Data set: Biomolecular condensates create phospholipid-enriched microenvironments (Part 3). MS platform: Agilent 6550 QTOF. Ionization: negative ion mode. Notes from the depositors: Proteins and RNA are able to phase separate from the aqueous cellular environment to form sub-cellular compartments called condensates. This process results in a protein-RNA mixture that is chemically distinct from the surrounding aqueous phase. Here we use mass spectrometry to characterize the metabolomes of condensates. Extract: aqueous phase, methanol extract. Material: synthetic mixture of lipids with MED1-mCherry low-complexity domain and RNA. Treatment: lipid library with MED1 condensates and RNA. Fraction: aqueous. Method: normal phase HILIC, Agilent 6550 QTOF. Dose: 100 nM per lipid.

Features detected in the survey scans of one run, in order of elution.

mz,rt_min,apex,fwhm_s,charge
44.997,18.38,1.7e4,110,-
358.946,18.40,1.8e4,85,-
195.066,18.40,9.3e3,108,-
250.149,18.46,5.4e3,9,-
267.086,18.48,1.2e4,110,-
195.139,18.48,8.7e3,107,-
254.961,18.50,3.2e4,136,-
213.038,18.50,1.8e4,110,-
375.179,18.50,6.5e3,57,-
1034.991,18.53,2.9e4,149,-
140.204,18.53,4.7e3,4,-
181.087,18.55,8.2e3,104,-
235.005,18.56,4.9e3,14,-
201.990,18.58,1.2e4,112,-
418.912,18.58,8.5e3,97,-
980.016,18.61,9.8e3,112,-
120.960,18.61,8.3e3,43,-
225.143,18.63,1.2e4,112,-
283.155,18.63,8.4e3,104,-
171.018,18.63,6.7e3,7,-
132.924,18.65,6.1e3,47,-
151.076,18.65,5.5e3,5,-
136.992,18.66,1.7e4,120,-
405.187,18.68,7.1e3,74,-
179.071,18.68,5.7e3,24,-
61.018,18.70,1.7e4,124,-
250.149,18.71,5.7e3,27,-
255.963,18.73,5.2e3,26,-
249.972,18.76,7.4e3,24,-
202.988,18.80,1.1e4,108,-
368.963,18.80,8.8e3,18,-
327.946,18.80,6.0e3,16,-
255.161,18.81,1.2e4,114,-
157.124,18.81,1.1e4,111,-
315.930,18.81,7.5e3,29,-
215.005,18.81,7.4e3,106,-
391.908,18.81,6.4e3,13,-
358.993,18.81,5.2e3,9,-
251.093,18.83,2.5e4,56,1
157.001,18.83,2.1e4,127,-
110.994,18.83,1.5e4,115,-
167.071,18.83,6.3e3,35,-
242.148,18.84,2.3e4,126,-
227.202,18.84,1.6e4,120,-
194.989,18.84,1.3e4,112,-
72.993,18.84,6.8e3,22,-
246.994,18.86,2.3e4,121,-
313.931,18.86,2.2e4,21,-
235.954,18.86,2.1e4,23,-
354.945,18.86,1.2e4,23,-
269.249,18.86,1.1e4,111,-
185.155,18.86,5.9e3,22,-
269.139,18.88,2.0e4,125,-
396.930,18.88,1.2e4,92,-
197.155,18.88,1.0e4,112,-
156.946,18.88,7.7e3,45,-
437.024,18.88,7.1e3,16,-
314.928,18.89,2.3e4,94,-
171.139,18.89,9.6e3,85,-
183.033,18.89,7.7e3,49,-
142.996,18.89,7.1e3,16,-
278.965,18.89,5.0e3,9,-
115.004,18.89,4.6e3,9,-
300.968,18.89,4.2e3,9,-
276.969,18.91,3.2e4,21,-
281.103,18.91,1.8e4,124,-
144.993,18.91,1.5e4,45,-
415.109,18.91,7.3e3,27,-
324.920,18.91,5.6e3,14,-
373.062,18.91,5.0e3,13,-
364.891,18.91,4.7e3,10,-
376.987,18.91,4.4e3,18,-
131.035,18.93,3.5e4,145,-
68.996,18.93,2.4e4,64,-
233.925,18.93,2.1e4,52,-
119.035,18.93,1.6e4,123,-
367.212,18.93,1.2e4,114,-
130.995,18.93,8.4e3,36,-
379.252,18.93,5.9e3,16,-
290.952,18.93,5.2e3,5,-
286.912,18.94,2.0e4,20,-
162.983,18.94,1.5e4,114,-
241.217,18.94,1.3e4,115,-
227.129,18.94,1.2e4,110,-
199.134,18.94,1.0e4,109,-
288.909,18.94,9.3e3,22,-
294.890,18.94,9.1e3,24,-
143.072,18.94,8.7e3,30,-
233.980,18.94,7.9e3,25,-
100.934,18.94,7.8e3,29,-
182.979,18.94,5.9e3,19,-
284.267,18.94,5.9e3,26,-
497.151,18.96,3.0e4,31,1
359.046,18.96,2.3e4,25,-
275.165,18.96,1.9e4,128,1
234.922,18.96,1.8e4,49,-
115.921,18.96,1.7e4,120,-
370.868,18.96,1.7e4,41,1
73.029,18.96,1.7e4,29,-
129.056,18.96,1.6e4,42,-
260.956,18.96,1.4e4,64,-
156.029,18.96,1.2e4,42,-
311.902,18.96,8.4e3,25,-
545.117,18.96,6.3e3,13,-
169.964,18.96,6.1e3,13,-
224.948,18.96,5.8e3,13,-
430.835,18.96,5.5e3,20,-
467.140,18.98,3.4e4,22,1
210.932,18.98,2.4e4,21,-
116.928,18.98,2.0e4,31,-
167.020,18.98,1.1e4,78,-
118.993,18.98,8.9e3,62,-
159.066,18.98,8.3e3,28,-
265.180,18.98,7.5e3,59,-
129.092,18.98,6.6e3,27,-
209.934,18.98,6.5e3,17,-
168.964,18.99,3.6e4,145,-
137.992,18.99,1.4e4,108,-
561.112,18.99,1.2e4,20,1
481.155,18.99,1.1e4,23,-
137.027,18.99,7.2e3,42,-
306.908,18.99,6.3e3,19,-
317.038,18.99,5.7e3,10,-
151.076,18.99,5.3e3,14,-
261.010,18.99,5.0e3,12,-
247.995,18.99,4.5e3,9,-
211.134,19.01,1.9e4,125,-
168.989,19.01,1.5e4,60,-
130.945,19.01,1.3e4,38,-
277.145,19.01,9.0e3,30,-
75.009,19.01,6.9e3,23,-
183.004,19.01,5.6e3,12,-
374.894,19.01,5.4e3,26,-
255.124,19.01,5.3e3,12,-
1035.993,19.01,4.9e3,10,-
281.137,19.01,4.8e3,4,-
511.166,19.01,4.6e3,5,-
154.009,19.01,4.3e3,6,-
237.113,19.03,2.3e4,50,-
227.092,19.03,1.3e4,21,-
247.170,19.03,1.1e4,111,-
155.948,19.03,1.0e4,112,-
281.070,19.03,7.9e3,21,-
256.236,19.03,7.8e3,48,-
237.147,19.03,7.4e3,53,-
269.102,19.03,6.6e3,17,-
42.002,19.03,6.4e3,20,-
347.066,19.03,5.2e3,15,-
297.280,19.03,5.2e3,15,-
277.181,19.04,3.4e4,220,-
90.986,19.04,1.7e4,120,-
153.056,19.04,1.5e4,39,-
120.976,19.04,1.0e4,109,-
414.885,19.04,6.9e3,22,-
211.974,19.04,6.0e3,19,-
270.990,19.04,5.6e3,5,-
281.174,19.04,5.2e3,7,-
127.076,19.06,3.4e4,47,-
121.031,19.06,1.5e4,116,-
109.997,19.06,1.4e4,113,-
257.139,19.06,1.2e4,29,-
339.182,19.06,1.0e4,34,-
294.981,19.06,7.5e3,43,-
308.192,19.06,7.5e3,30,-
139.996,19.06,6.2e3,16,-
134.992,19.06,6.0e3,19,-
95.980,19.08,1.6e4,117,-
231.175,19.08,1.2e4,20,-
170.018,19.08,9.7e3,107,-
279.160,19.08,6.6e3,23,-
234.979,19.08,6.3e3,18,-
105.017,19.08,6.1e3,17,-
283.118,19.08,5.4e3,13,-
156.003,19.09,2.8e4,452,-
325.169,19.09,1.5e4,31,-
272.088,19.09,1.1e4,17,-
279.196,19.09,1.1e4,37,-
328.084,19.09,9.5e3,110,-
129.019,19.09,8.0e3,26,-
418.031,19.09,7.9e3,34,-
327.181,19.09,7.6e3,25,-
455.003,19.09,7.2e3,12,-
302.930,19.09,6.8e3,24,-
244.984,19.11,1.8e4,126,-
324.190,19.11,1.5e4,56,-
199.098,19.11,1.2e4,55,-
247.941,19.11,9.6e3,57,-
234.158,19.13,2.9e4,175,-
260.920,19.13,9.5e3,14,-
320.118,19.14,3.0e4,46,-
317.044,19.14,9.0e3,9,-
314.068,19.18,3.3e4,174,-
453.998,19.18,2.6e4,45,-
340.000,19.21,2.8e4,39,-
419.174,19.21,1.8e4,31,-
304.115,19.23,1.4e4,20,-
307.191,19.24,2.7e4,167,-
42.999,19.24,1.8e4,69,-
342.000,19.26,3.4e4,78,-
346.000,19.26,1.5e4,17,-
